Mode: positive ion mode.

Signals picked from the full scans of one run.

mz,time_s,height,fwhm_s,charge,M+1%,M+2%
147.956,859,6.2e0,4,-,-,-
141.981,859,5.2e1,4,-,-,-
186.977,859,3.6e1,13,-,-,-
115.968,859,2.9e1,8,-,-,-
182.189,859,8.1e0,5,-,-,-
443.304,860,1.8e1,8,-,-,-
110.021,860,1.7e1,6,-,-,-
311.251,860,1.4e1,4,-,-,-
564.510,860,1.1e1,3,-,-,-
391.795,860,5.1e0,4,-,-,-
142.994,861,2.2e1,3,-,-,-
284.902,861,2.5e1,10,-,-,-
145.958,861,2.2e1,5,-,-,-
156.991,861,1.3e1,4,-,-,-
487.328,861,1.3e1,7,-,-,-
114.017,861,1.3e1,6,-,-,-
101.512,861,9.1e0,9,-,-,-
815.301,861,7.1e0,5,-,-,-
589.347,861,7.1e0,6,-,-,-
546.460,862,8.1e0,4,-,-,-
246.876,862,6.7e0,3,-,-,-
652.625,862,7.1e0,4,-,-,-
578.516,863,1.2e1,6,-,-,-
138.978,863,1.0e1,12,-,-,-
146.980,863,9.1e0,3,-,-,-
101.012,863,9.1e0,7,-,-,-
125.968,863,8.1e0,5,-,-,-
117.960,863,8.0e0,4,-,-,-
522.445,864,7.1e0,4,-,-,-
101.976,864,5.9e0,4,-,-,-
165.990,864,2.4e1,14,-,-,-
636.597,864,1.0e1,3,-,-,-
141.984,865,4.9e1,4,-,-,-
223.986,865,2.6e1,9,-,-,-
142.990,865,2.2e1,8,-,-,-
610.568,865,1.1e1,4,-,-,-
115.970,865,2.6e1,26,-,-,-
100.014,865,1.8e1,6,-,-,-
506.442,865,1.1e1,6,-,-,-
715.149,865,8.1e0,5,-,-,-
